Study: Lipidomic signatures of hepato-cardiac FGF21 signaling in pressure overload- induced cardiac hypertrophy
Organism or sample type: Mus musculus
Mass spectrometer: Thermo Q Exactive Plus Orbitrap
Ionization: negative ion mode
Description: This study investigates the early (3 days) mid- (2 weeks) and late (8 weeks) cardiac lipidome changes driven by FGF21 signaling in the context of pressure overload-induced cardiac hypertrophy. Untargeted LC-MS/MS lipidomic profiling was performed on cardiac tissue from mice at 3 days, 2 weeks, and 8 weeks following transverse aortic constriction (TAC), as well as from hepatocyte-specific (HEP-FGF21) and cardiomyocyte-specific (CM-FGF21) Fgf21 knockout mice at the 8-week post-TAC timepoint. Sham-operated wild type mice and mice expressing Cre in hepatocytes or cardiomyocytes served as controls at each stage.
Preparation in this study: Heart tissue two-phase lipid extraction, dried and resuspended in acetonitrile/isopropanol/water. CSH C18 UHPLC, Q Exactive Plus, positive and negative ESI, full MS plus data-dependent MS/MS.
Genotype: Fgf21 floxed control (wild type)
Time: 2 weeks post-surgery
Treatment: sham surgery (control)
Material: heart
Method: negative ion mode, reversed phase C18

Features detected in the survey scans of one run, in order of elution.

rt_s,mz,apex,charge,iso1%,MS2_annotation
322,790.5038,3.8e5,1,51,
323,810.5088,1.2e6,1,58,PE 42:10; C47H74NO8P [M-H]-
323,760.4931,8.5e6,1,44,PE 38:7; C43H72NO8P [M-H]-
325,833.5196,2.0e6,1,45,PI 34:2; C43H79O13P [M-H]-
328,774.5299,1.4e6,1,47,
329,848.5459,2.1e6,1,54,PC 38:7; C46H78NO8P [M+HCOO]-
331,836.5253,5.7e5,1,45,C49H76NO8P [M-H]-
332,733.5514,1.4e6,1,47,SM 33:1;O2; C38H77N2O6P [M+HCOO]-
333,200.8580,7.1e5,-,-,
334,859.5354,2.9e6,1,51,
335,836.5457,6.8e6,1,51,PC 37:6; C45H78NO8P [M+HCOO]-
338,801.5490,1.4e6,-,-,
338,820.5146,3.4e6,1,47,
339,769.5035,4.3e5,1,51,PG 36:4; C42H75O10P [M-H]-
340,936.4404,5.2e5,1,40,
342,886.4342,4.9e6,1,57,
343,786.5092,8.3e7,1,50,
345,850.5611,1.3e7,1,52,PC 38:6; C46H80NO8P [M+HCOO]-
345,883.5351,1.0e6,-,-,PI 38:5; C47H81O13P [M-H]-
346,846.5298,2.2e6,1,53,
346,900.5773,1.2e6,1,57,
346,824.5458,5.2e6,1,50,PC 36:5; C44H78NO8P [M+HCOO]-
346,935.4383,9.3e5,-,-,
347,802.5523,3.8e5,1,23,
348,800.5456,3.0e6,-,-,PC 34:3; C42H78NO8P [M+HCOO]-
348,736.4934,1.2e6,1,46,C41H72NO8P [M-H]-
351,876.5772,5.2e6,1,54,
351,763.5614,7.5e5,1,36,
352,760.4931,1.0e6,1,47,C43H72NO8P [M-H]-
352,745.5040,1.3e7,1,42,
352,862.5614,2.0e6,1,53,PC 39:7; C47H80NO8P [M+HCOO]-
352,718.4827,8.9e5,1,45,
354,845.4286,3.6e5,1,53,
358,858.5664,1.6e6,1,57,
358,871.5352,7.0e5,1,47,PI 37:4; C46H81O13P [M-H]-
360,826.5619,3.1e7,1,50,
360,748.4932,1.1e6,1,46,
360,975.4911,3.7e5,1,69,
361,812.5461,8.4e5,1,39,
365,712.4933,6.1e5,1,51,PE 34:3; C39H72NO8P [M-H]-
366,744.4987,8.2e5,-,-,
368,838.5615,4.5e5,-,-,
369,762.5093,7.1e6,1,48,
369,812.5253,3.0e6,1,50,
371,736.4937,1.7e6,1,48,PE 36:5; C41H72NO8P [M-H]-
372,860.5827,5.1e5,1,55,
374,212.9102,5.4e5,-,-,
375,200.8581,2.2e6,-,-,
375,258.9009,7.5e5,-,-,
375,201.8582,4.7e5,-,-,
375,342.8558,4.3e5,-,-,
376,888.4503,1.2e6,1,64,
376,904.4454,1.1e6,1,64,
376,923.4386,4.3e5,-,-,
376,789.5488,3.5e5,-,-,
378,788.5248,1.4e7,1,49,PE 40:7; C45H76NO8P [M-H]-
378,158.9742,1.1e7,1,3,
378,774.5088,5.2e6,1,48,
378,485.2732,2.9e6,1,24,
378,745.5028,1.9e6,1,47,PG 34:2; C40H75O10P [M-H]-
378,937.4543,1.2e6,1,52,
378,733.5034,1.1e6,1,47,PG 33:1; C39H75O10P [M-H]-
378,159.9743,1.1e6,-,-,
378,822.5305,1.1e6,1,34,
378,773.5349,8.2e5,1,51,
378,847.5348,5.9e5,1,48,PI 35:2; C44H81O13P [M-H]-
378,156.9797,5.6e5,-,-,
378,797.5346,4.4e5,-,-,PG 38:4; C44H79O10P [M-H]-
378,862.4347,4.1e5,-,-,
378,911.4380,3.7e5,-,-,
378,800.5246,3.4e5,1,49,
379,804.5195,2.0e7,1,51,
379,762.5086,5.3e6,1,46,PE 38:6; C43H74NO8P [M-H]-
379,514.2757,2.4e6,1,33,
379,786.5090,1.5e6,-,-,PE 40:8; C45H74NO8P [M-H]-
379,744.4979,1.4e6,-,-,
379,180.9723,4.7e5,-,-,
379,802.5396,4.7e5,-,-,
379,694.4820,4.5e5,1,48,
379,206.9718,3.4e5,-,-,
380,964.5377,5.5e5,1,58,
381,747.5667,1.0e7,1,42,
384,850.5611,2.7e8,1,53,PC 38:6; C46H80NO8P [M+HCOO]-
384,790.5409,2.0e6,1,57,
385,840.5337,4.0e5,1,83,
386,909.5507,1.0e7,1,55,
386,738.5087,9.0e6,1,42,PE 36:4; C41H74NO8P [M-H]-
389,770.5138,4.4e7,1,51,
389,830.5355,2.0e6,1,49,
389,870.4394,7.1e5,1,68,
390,919.4430,4.2e5,-,-,
392,750.5297,2.1e6,1,41,PC 30:0; C38H76NO8P [M+HCOO]-
396,814.5614,3.8e5,1,53,PC 35:3; C43H80NO8P [M+HCOO]-
397,876.5770,2.8e7,1,56,
397,744.4984,7.5e5,-,-,
399,159.9743,4.6e5,-,-,
401,773.5823,1.8e6,1,47,SM 36:2;O2; C41H81N2O6P [M+HCOO]-
404,834.5305,4.1e7,1,51,PS 40:6; C46H78NO10P [M-H]-
405,937.4544,5.0e5,1,50,
406,934.4556,1.3e6,1,68,
406,186.1026,4.5e5,-,-,
406,759.5191,4.4e5,1,47,PG 35:2; C41H77O10P [M-H]-
406,200.8579,3.6e5,-,-,
407,892.5354,3.9e6,1,49,
407,776.5454,3.7e6,1,47,
407,810.5669,5.9e5,1,42,
408,732.4983,8.8e5,1,45,
410,911.4377,3.6e5,1,41,
414,985.4756,1.1e6,1,51,
414,902.5918,7.1e5,1,60,PC 42:8; C50H84NO8P [M+HCOO]-
415,885.5503,1.3e8,1,51,PI 38:4; C47H83O13P [M-H]-
415,826.5613,6.3e7,1,49,
415,767.5402,3.5e5,-,-,
417,766.5390,4.5e5,1,46,
418,821.5348,2.4e6,1,51,
419,762.5088,2.0e8,1,48,PE 38:6; C43H74NO8P [M-H]-
419,862.4337,6.3e6,1,57,
419,860.4398,4.0e5,1,36,
420,911.5663,7.1e6,1,44,
421,806.5352,3.5e5,-,-,
423,852.5766,3.4e7,1,52,PC 38:5; C46H82NO8P [M+HCOO]-
423,758.5139,5.5e5,-,-,
424,720.4981,2.9e6,1,61,
424,746.5142,1.4e6,-,-,
425,818.5351,5.1e5,-,-,
427,888.4496,4.3e6,1,59,
427,749.5817,1.4e6,1,47,SM 34:0;O2; C39H81N2O6P [M+HCOO]-
428,864.5770,1.1e6,1,50,
429,847.4438,2.5e6,-,-,
429,772.5294,8.3e5,-,-,C45H76NO7P [M-H]-
429,792.5356,5.7e5,-,-,
429,849.4490,4.5e5,1,34,
431,788.5247,1.5e8,1,50,PE 40:7; C45H76NO8P [M-H]-
431,747.5193,6.6e7,1,43,
431,861.5502,1.9e7,1,49,PI 36:2; C45H83O13P [M-H]-
431,848.4467,1.4e6,-,-,
433,834.5663,3.5e7,1,50,
433,878.5927,1.6e6,-,-,PC 40:6; C48H84NO8P [M+HCOO]-
433,802.5615,9.0e7,1,49,
433,810.5296,2.7e6,1,51,
433,752.5498,6.1e5,-,-,
433,743.5443,4.6e5,-,-,
433,806.5735,4.3e5,-,-,
435,879.5958,9.2e5,-,-,
436,804.5672,1.1e7,1,18,
436,742.5410,7.3e5,-,-,
441,836.5454,1.4e6,1,61,C46H80NO10P [M-H]-
444,722.5141,1.4e6,1,45,
445,761.5824,1.0e6,1,48,
446,848.5456,9.0e6,1,52,
446,864.5770,8.8e6,1,50,PC 39:6; C47H82NO8P [M+HCOO]-
446,860.5821,4.4e6,1,50,C49H83NO9P-
446,814.5407,2.4e6,1,49,C47H78NO8P [M-H]-
446,831.5865,7.9e5,1,18,
448,828.5776,3.0e7,1,49,
448,838.4340,8.9e5,1,55,
448,797.5351,7.1e5,1,50,PG 38:4; C44H79O10P [M-H]-
449,738.5095,1.9e7,1,45,
453,159.9744,5.2e5,-,-,
454,786.5302,1.4e6,1,51,C42H78NO10P [M-H]-
454,764.5443,1.3e6,1,39,
457,836.5821,1.7e7,1,52,
461,913.4541,5.4e5,1,55,
461,186.1026,4.8e5,-,-,
462,764.5252,2.7e7,1,48,PE 38:5; C43H76NO8P [M-H]-
462,776.5246,1.7e6,1,51,
462,864.4499,1.2e6,1,51,
463,878.5931,1.3e6,1,60,PC 40:6; C48H84NO8P [M+HCOO]-
467,862.5978,2.0e6,1,55,C48H84NO7P [M+HCOO]-
468,887.5667,7.1e6,1,51,PI 38:3; C47H85O13P [M-H]-
468,852.5770,5.3e6,1,48,PC 38:5; C46H82NO8P [M+HCOO]-
469,790.5403,3.3e6,1,47,PE 40:6; C45H78NO8P [M-H]-
469,814.4340,7.5e5,1,61,
469,790.5613,6.2e5,-,-,
470,874.4629,4.2e5,-,-,
470,714.5090,1.1e7,1,43,PE 34:2; C39H74NO8P [M-H]-
470,810.5664,4.3e6,1,47,
470,896.4449,3.5e5,-,-,
471,1462.0281,6.0e5,1,79,
474,844.4444,8.4e5,1,51,
474,746.5145,2.4e8,1,48,
474,846.4390,1.6e7,1,55,
474,1494.0333,4.4e6,1,79,
475,894.4451,3.5e5,-,-,
478,895.4431,6.3e5,-,-,
479,899.5668,1.3e6,1,50,PI 39:4; C48H85O13P [M-H]-
480,824.5458,1.7e6,1,54,
482,776.5243,1.8e7,1,47,PE 39:6; C44H76NO8P [M-H]-
482,840.5768,2.3e6,1,49,
482,876.4497,1.3e6,1,64,
483,848.5812,3.8e5,1,52,
484,740.5251,1.0e7,1,46,PE 36:3; C41H76NO8P [M-H]-
484,840.4496,7.8e5,1,64,
487,870.4607,5.1e5,1,50,
489,772.5301,9.2e7,1,50,C45H75NO7P-
489,872.4550,9.6e6,1,60,
489,159.9744,4.9e5,-,-,
491,200.8580,1.1e6,-,-,
491,836.5468,5.5e5,1,52,
491,812.5462,1.2e6,1,46,
491,802.5404,8.3e5,1,46,C46H77NO8P-
491,866.5929,6.7e5,1,55,PC 39:5; C47H84NO8P [M+HCOO]-
492,921.4593,8.2e5,1,52,
493,258.9008,3.4e5,-,-,
498,786.5667,3.1e6,1,43,
498,812.5825,1.3e6,1,50,C44H82NO7P [M+HCOO]-
498,748.5301,8.7e6,1,47,
500,761.5352,6.1e5,1,48,PG 35:1; C41H79O10P [M-H]-
500,764.5251,7.6e6,1,49,PE 38:5; C43H76NO8P [M-H]-
502,186.1027,4.8e5,1,14,
504,838.5980,4.5e6,1,53,
504,816.5776,3.2e6,1,48,
504,848.5823,9.7e5,1,53,
508,832.5513,1.8e6,1,50,
508,1027.5228,3.5e5,-,-,
511,854.5931,1.3e6,1,61,PC 38:4; C46H84NO8P [M+HCOO]-
511,798.5452,7.6e5,1,80,
512,774.5462,2.4e6,1,53,
512,868.5649,3.4e5,-,-,
514,878.5927,2.1e8,1,55,
514,788.5816,1.1e6,1,49,
514,777.6048,6.8e5,-,-,
514,818.5717,1.4e6,-,-,C47H82NO8P [M-H]-
515,775.5977,5.5e6,1,48,SM 36:1;O2; C41H83N2O6P [M+HCOO]-
515,882.6043,1.2e6,-,-,
516,722.5140,3.6e7,1,44,C41H74NO7P [M-H]-
516,819.5750,8.8e5,-,-,
518,822.4396,5.9e5,-,-,
521,904.6086,1.6e6,1,65,
521,753.5275,9.8e5,1,32,
521,792.5461,6.7e5,-,-,
523,748.5298,3.7e7,1,48,C43H76NO7P [M-H]-
523,752.5240,2.2e6,-,-,C42H76NO8P [M-H]-
523,848.4548,1.0e6,1,63,
523,766.5403,9.6e5,1,47,
525,778.5617,3.8e7,1,45,
526,760.5296,2.4e6,1,52,C44H76NO7P [M-H]-
529,897.4587,3.8e5,1,57,
537,774.5457,6.1e6,1,49,C45H78NO7P [M-H]-
540,801.6146,5.9e6,1,47,SM 38:2;O2; C43H85N2O6P [M+HCOO]-
540,953.5066,3.5e5,-,-,
541,698.5141,9.8e6,1,42,
542,804.5776,6.7e7,1,50,
543,744.5569,4.7e5,-,-,
544,818.5713,4.7e5,1,64,
545,728.5247,6.1e5,1,48,PE 35:2; C40H76NO8P [M-H]-
546,834.5670,4.2e5,1,50,
547,582.5110,3.1e6,1,35,
547,750.5455,2.5e6,1,44,
548,186.1026,4.4e5,-,-,
549,760.5298,7.4e6,1,48,C44H76NO7P [M-H]-
553,860.4550,3.4e5,1,54,
554,724.5297,1.8e6,1,46,C41H76NO7P [M-H]-
558,794.5709,4.5e5,1,60,
558,854.5924,5.9e7,1,52,PC 38:4; C46H84NO8P [M+HCOO]-
561,913.5829,3.5e5,1,58,
566,158.9741,2.2e6,-,-,
566,888.4720,5.4e5,-,-,
567,790.5405,4.0e8,1,50,PE 40:6; C45H78NO8P [M-H]-
567,890.4652,8.0e6,1,63,
567,776.5616,4.3e5,-,-,
568,881.6116,6.0e6,-,-,
570,880.6082,1.2e7,-,-,
571,788.5463,2.0e6,1,54,
572,816.5557,8.6e6,1,49,PE 42:7; C47H80NO8P [M-H]-
572,882.6144,1.9e6,1,26,
573,608.5267,9.5e5,1,48,C37H70NO5-
573,775.5507,3.0e6,1,42,PG 36:1; C42H81O10P [M-H]-
573,700.5301,3.8e5,1,42,
573,916.4817,3.8e5,1,73,
574,748.5297,3.1e6,1,50,C43H76NO7P [M-H]-
574,690.5089,7.3e5,1,42,C37H74NO8P [M-H]-
576,774.5456,5.3e5,-,-,
577,892.6086,5.9e5,1,57,
577,939.4706,5.7e5,-,-,
581,762.5454,4.7e5,1,55,
582,862.5978,2.7e6,1,60,C48H84NO7P [M+HCOO]-
584,724.5299,1.1e6,1,41,
584,830.5935,6.0e7,1,50,PC 36:2; C44H84NO8P [M+HCOO]-
586,770.5720,3.8e5,-,-,
587,979.5229,3.8e5,1,55,
590,716.5249,3.9e6,1,42,PE 34:1; C39H76NO8P [M-H]-
590,856.6087,1.9e6,1,51,PC 38:3; C46H86NO8P [M+HCOO]-
598,915.4699,7.5e5,1,59,
598,736.5302,7.0e5,1,44,C42H76NO7P [M-H]-
598,750.5459,4.3e5,1,49,
600,892.6087,4.7e6,1,55,PC 41:6; C49H86NO8P [M+HCOO]-
601,789.6137,1.9e6,1,46,SM 37:1;O2; C42H85N2O6P [M+HCOO]-
602,200.8580,6.1e5,-,-,
604,868.4710,1.3e6,1,24,
605,864.4708,3.6e5,1,51,
606,766.5407,1.2e8,1,48,
606,762.5462,5.7e5,1,50,
607,866.4655,6.9e6,1,58,
608,762.5672,5.7e5,-,-,
612,892.4817,1.0e6,1,64,
612,200.8580,9.7e5,-,-,
613,792.5565,1.9e7,1,47,PE 40:5; C45H80NO8P [M-H]-
616,941.4853,4.3e5,1,53,
619,864.6140,1.3e6,1,53,C49H87NO9P-
621,804.5566,1.8e6,1,52,C46H80NO8P [M-H]-
623,906.6249,1.4e6,1,55,PC 42:6; C50H88NO8P [M+HCOO]-
624,788.5826,2.5e6,1,49,
625,818.5928,1.1e6,-,-,
627,819.5965,5.4e5,1,27,
628,891.4697,5.1e5,1,50,
629,880.6086,4.9e6,1,53,
629,815.6296,8.0e5,1,50,SM 39:2;O2; C44H87N2O6P [M+HCOO]-
631,856.6083,4.6e6,1,51,PC 38:3; C46H86NO8P [M+HCOO]-
632,764.5826,9.5e5,1,48,
633,842.4653,2.0e6,1,50,
633,742.5408,2.7e7,1,47,
635,838.5971,3.6e5,-,-,
637,750.5450,2.3e6,1,47,
637,596.5265,1.6e6,1,40,
637,872.4763,6.4e5,1,50,
638,874.4704,1.2e7,1,62,
639,774.5455,1.5e8,1,50,C45H77NO7P-
639,768.5570,1.5e6,1,40,PE 38:3; C43H80NO8P [M-H]-
642,800.5608,3.0e6,1,46,C47H79NO7P-
642,780.5545,6.0e5,-,-,
645,923.4749,7.5e5,1,57,
645,904.4817,5.7e5,1,52,
648,804.5566,1.1e7,1,49,PE 41:6; C46H80NO8P [M-H]-
652,868.6091,1.5e6,1,51,PC 39:4; C47H86NO8P [M+HCOO]-
654,790.5984,1.1e6,-,-,
657,791.6017,5.1e5,-,-,
658,342.8560,3.9e5,-,-,
659,258.9011,9.1e5,-,-,
660,894.6252,5.2e5,-,-,PC 41:5; C49H88NO8P [M+HCOO]-
662,674.5143,4.8e5,1,42,
663,200.8581,3.1e6,-,-,
663,201.8583,7.6e5,-,-,
664,258.9011,1.1e6,-,-,
666,752.5618,4.3e5,1,46,
666,906.6252,3.8e5,-,-,PC 42:6; C50H88NO8P [M+HCOO]-
669,776.5618,6.2e6,1,49,C45H80NO7P [M-H]-
669,780.5563,6.0e5,1,48,
676,941.4854,6.1e5,-,-,
677,792.5569,1.7e7,1,50,PE 40:5; C45H80NO8P [M-H]-
678,700.5301,3.6e6,1,46,C39H76NO7P [M-H]-
678,942.4881,3.5e5,1,35,
682,768.5565,4.2e6,1,50,PE 38:3; C43H80NO8P [M-H]-
683,844.6087,1.4e6,1,49,PC 37:2; C45H86NO8P [M+HCOO]-
684,818.5724,3.4e5,1,52,PE 42:6; C47H82NO8P [M-H]-
688,752.5518,1.9e6,-,-,
689,882.6246,1.6e6,1,55,
690,750.5459,1.7e7,1,48,C43H78NO7P [M-H]-
690,899.4748,8.1e5,1,52,
690,753.5546,3.6e5,-,-,
691,850.4708,1.0e6,1,56,
694,906.6246,1.8e6,1,57,PC 42:6; C50H88NO8P [M+HCOO]-
694,829.6453,9.1e5,1,45,SM 40:2;O2; C45H89N2O6P [M+HCOO]-
695,803.6301,2.3e7,1,49,SM 38:1;O2; C43H87N2O6P [M+HCOO]-
695,159.9744,5.8e5,-,-,
697,876.4866,1.0e6,1,56,
698,776.5616,1.4e7,1,49,C45H80NO7P [M-H]-
698,780.5560,2.9e6,1,50,
698,925.4905,6.7e5,-,-,
700,926.4932,3.7e5,-,-,
703,788.5615,4.3e5,1,47,
703,816.6136,3.7e5,1,46,
708,806.5933,8.1e6,1,47,
709,200.8581,6.5e5,-,-,
713,342.8558,4.3e5,-,-,
715,818.5721,5.8e5,1,50,
722,855.6608,3.2e6,1,51,SM 42:3;O2; C47H91N2O6P [M+HCOO]-
722,875.4743,4.2e5,-,-,
723,727.5490,3.5e6,1,24,
724,726.5458,8.0e6,-,-,C41H78NO7P [M-H]-
724,752.5610,8.6e5,1,47,
727,756.5560,5.3e5,1,44,
728,832.6091,2.6e7,1,50,
728,829.6459,4.6e6,1,49,SM 40:2;O2; C45H89N2O6P [M+HCOO]-
730,981.5384,3.6e5,1,58,
731,778.5770,1.4e6,1,48,C45H82NO7P [M-H]-
734,788.5613,1.3e6,1,51,
737,610.5423,2.6e6,-,-,
739,724.5203,8.7e5,1,52,
739,794.5721,2.4e6,1,51,PE 40:4; C45H82NO8P [M-H]-
739,611.5457,9.8e5,1,22,
746,818.5725,3.1e6,1,52,PE 42:6; C47H82NO8P [M-H]-
749,212.9102,3.5e5,-,-,
750,882.6249,4.8e5,-,-,
757,215.8454,3.7e5,-,-,
758,718.5408,1.9e6,1,41,PE 34:0; C39H78NO8P [M-H]-
758,728.5617,1.0e6,1,40,
761,258.9010,8.7e5,-,-,
766,776.5615,1.1e6,1,51,C45H80NO7P [M-H]-
768,199.8503,3.4e5,-,-,
771,258.9010,1.1e6,-,-,
773,201.8582,7.4e5,1,8,
773,200.8581,3.2e6,-,-,
773,198.8636,3.6e5,-,-,
774,636.5586,3.8e6,1,44,
774,750.5356,1.1e6,1,54,
778,805.6460,3.5e5,1,53,SM 38:0;O2; C43H89N2O6P [M+HCOO]-
778,806.5722,5.2e5,1,48,PE 41:5; C46H82NO8P [M-H]-
779,752.5609,7.4e5,1,50,
780,186.1027,6.1e5,-,-,
